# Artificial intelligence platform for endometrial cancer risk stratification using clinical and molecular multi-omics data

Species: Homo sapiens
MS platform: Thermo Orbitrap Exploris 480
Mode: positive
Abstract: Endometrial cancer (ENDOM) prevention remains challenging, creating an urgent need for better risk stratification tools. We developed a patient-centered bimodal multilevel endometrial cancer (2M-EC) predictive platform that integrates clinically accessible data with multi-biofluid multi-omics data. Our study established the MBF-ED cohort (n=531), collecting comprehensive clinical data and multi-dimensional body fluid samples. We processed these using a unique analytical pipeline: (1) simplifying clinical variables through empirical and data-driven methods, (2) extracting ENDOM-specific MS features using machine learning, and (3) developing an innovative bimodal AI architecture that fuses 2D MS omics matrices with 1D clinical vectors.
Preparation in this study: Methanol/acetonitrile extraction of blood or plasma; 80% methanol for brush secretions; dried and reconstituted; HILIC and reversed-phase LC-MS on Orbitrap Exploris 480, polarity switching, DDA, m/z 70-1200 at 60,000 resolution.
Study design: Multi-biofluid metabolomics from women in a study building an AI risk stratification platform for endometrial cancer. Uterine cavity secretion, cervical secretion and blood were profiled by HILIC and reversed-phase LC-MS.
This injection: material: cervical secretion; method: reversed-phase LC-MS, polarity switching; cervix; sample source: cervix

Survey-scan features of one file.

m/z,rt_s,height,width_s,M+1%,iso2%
98.975,12,9.6e6,7,-,-
98.975,20,9.5e6,3,-,-
98.975,24,9.8e6,5,-,-
98.975,28,9.8e6,5,-,-
119.019,35,6.8e6,6,11,14
124.024,35,5.0e6,5,13,15
142.035,35,1.5e7,5,12,15
161.066,35,6.9e6,5,-,-
329.007,36,1.1e7,4,19,14
247.004,36,9.8e6,4,16,13
493.013,37,7.5e6,5,21,-
575.016,37,5.1e6,5,24,16
71.029,37,4.9e6,6,-,-
104.992,37,8.4e7,3,3,-
351.001,38,2.4e7,4,8,-
344.984,38,9.4e6,5,9,-
508.989,38,7.9e6,5,20,9
590.992,38,5.7e6,4,-,-
672.995,38,5.1e6,4,23,-
268.999,39,2.4e8,5,6,1
515.007,39,1.8e8,3,13,3
186.995,39,1.2e8,5,5,1
433.004,39,1.1e8,4,12,3
530.981,39,1.0e8,3,13,8
284.973,39,8.0e7,4,7,7
597.010,39,7.9e7,3,16,4
679.013,39,7.0e7,3,18,6
448.978,39,5.7e7,3,11,8
843.019,39,5.5e7,3,20,6
761.016,39,5.4e7,3,20,7
612.984,39,5.0e7,3,15,9
694.987,39,4.3e7,3,18,11
202.969,39,3.5e7,5,4,8
546.955,39,3.4e7,3,15,15
858.993,39,3.4e7,3,23,11
776.990,39,3.2e7,3,20,11
925.022,39,2.3e7,3,25,8
1007.025,39,2.0e7,3,27,-
940.996,39,2.0e7,3,23,16
464.952,39,1.6e7,3,13,14
628.958,39,1.6e7,3,20,14
710.961,39,1.5e7,3,19,16
120.966,39,1.4e7,5,-,-
366.975,39,1.4e7,4,13,7
1023.000,39,1.3e7,3,36,16
300.946,39,1.2e7,3,-,-
874.967,39,1.2e7,3,24,22
792.964,39,1.2e7,3,26,-
136.940,39,9.2e6,5,-,-
562.930,39,7.0e6,3,-,-
218.943,39,6.8e6,3,-,-
956.971,39,6.3e6,3,-,-
754.997,39,5.9e6,3,31,-
1089.029,39,4.8e6,3,-,-
818.975,39,1.1e7,2,-,-
736.972,39,9.2e6,3,-,-
393.083,39,7.8e6,9,34,17
900.979,39,6.4e6,3,-,-
752.946,39,4.9e6,3,-,-
490.963,40,2.5e7,3,11,32
408.960,40,1.6e7,4,-,-
572.966,40,1.2e7,3,-,-
506.937,40,1.1e7,2,-,-
654.969,40,9.0e6,3,-,-
424.934,40,6.2e6,3,-,-
410.957,40,5.0e6,3,-,-
244.954,41,5.8e7,3,-,-
104.107,41,4.7e7,3,-,-
80.948,41,3.8e7,9,-,-
260.928,41,3.0e7,3,-,-
96.922,41,2.7e7,3,-,-
246.951,41,1.8e7,3,5,-
82.945,41,1.3e7,9,-,-
466.918,41,1.3e7,3,-,-
262.925,41,1.2e7,3,-,-
98.919,41,9.2e6,4,-,-
114.893,41,8.2e6,4,-,-
276.902,41,7.7e6,3,-,-
444.871,41,7.1e6,3,-,-
442.874,41,6.8e6,3,-,-
222.907,41,6.6e6,3,-,-
238.881,41,5.5e6,3,-,-
458.848,41,5.0e6,3,-,-
384.915,41,5.0e6,3,-,-
526.874,41,4.8e6,2,-,-
112.896,41,2.6e7,9,-,-
220.910,41,8.5e6,3,-,-
236.884,41,7.0e6,3,-,-
460.845,41,5.0e6,3,-,-
104.107,42,1.5e8,3,5,-
172.094,42,1.3e7,3,-,-
185.960,42,8.8e6,5,-,-
280.092,42,6.7e6,4,-,-
203.053,43,2.7e7,5,7,-
169.986,43,2.5e7,5,3,5
140.068,43,2.0e7,3,-,-
191.040,43,9.8e6,4,-,-
156.042,43,8.9e6,3,-,-
184.094,43,6.2e6,3,-,-
136.048,43,1.4e7,3,-,-
